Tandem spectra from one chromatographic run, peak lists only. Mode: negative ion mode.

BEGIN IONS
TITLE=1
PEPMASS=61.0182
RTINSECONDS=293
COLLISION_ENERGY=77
61.0182 100
END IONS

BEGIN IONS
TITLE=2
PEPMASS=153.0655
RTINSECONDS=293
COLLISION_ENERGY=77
40.0194 22
66.0962 18
109.0755 100
142.1653 20
153.0662 68
END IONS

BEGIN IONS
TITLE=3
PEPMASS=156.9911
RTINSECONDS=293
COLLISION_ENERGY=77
50.9820 13
59.0140 100
112.9230 13
END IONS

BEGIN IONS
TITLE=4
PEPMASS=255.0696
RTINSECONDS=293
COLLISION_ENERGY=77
61.9885 100
81.0070 4
END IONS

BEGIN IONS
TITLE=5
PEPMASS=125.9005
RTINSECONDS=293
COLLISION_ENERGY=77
40.5084 2
54.6570 2
75.7945 2
106.3236 2
107.9711 2
125.9000 100
END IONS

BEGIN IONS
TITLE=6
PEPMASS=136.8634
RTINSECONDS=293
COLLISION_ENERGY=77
46.0016 3
59.0140 3
90.0956 3
136.8631 100
END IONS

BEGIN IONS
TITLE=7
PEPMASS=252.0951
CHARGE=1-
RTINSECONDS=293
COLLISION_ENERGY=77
67.5010 6
72.0092 15
94.2762 6
153.0659 51
170.0920 100
END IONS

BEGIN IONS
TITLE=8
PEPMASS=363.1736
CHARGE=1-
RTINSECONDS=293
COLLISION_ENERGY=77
72.0092 10
121.9180 5
128.1435 4
134.0850 4
153.0653 44
155.1385 4
170.0920 100
231.0204 4
END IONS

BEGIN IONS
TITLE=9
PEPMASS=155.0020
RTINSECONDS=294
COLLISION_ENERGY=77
47.0380 82
63.9413 83
90.6094 100
END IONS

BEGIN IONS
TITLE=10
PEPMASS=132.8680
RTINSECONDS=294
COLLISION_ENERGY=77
65.0150 1
66.0099 1
132.8681 100
END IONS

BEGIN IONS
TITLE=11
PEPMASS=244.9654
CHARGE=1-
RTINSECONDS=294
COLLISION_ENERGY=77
59.0140 100
64.9145 7
73.0404 8
124.0651 7
END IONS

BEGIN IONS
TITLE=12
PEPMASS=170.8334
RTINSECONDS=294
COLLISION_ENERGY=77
72.0094 27
73.0126 33
97.0754 13
115.0392 8
153.0657 23
154.0690 100
170.8337 28
END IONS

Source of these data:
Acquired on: Thermo Orbitrap Exploris 240
Preparation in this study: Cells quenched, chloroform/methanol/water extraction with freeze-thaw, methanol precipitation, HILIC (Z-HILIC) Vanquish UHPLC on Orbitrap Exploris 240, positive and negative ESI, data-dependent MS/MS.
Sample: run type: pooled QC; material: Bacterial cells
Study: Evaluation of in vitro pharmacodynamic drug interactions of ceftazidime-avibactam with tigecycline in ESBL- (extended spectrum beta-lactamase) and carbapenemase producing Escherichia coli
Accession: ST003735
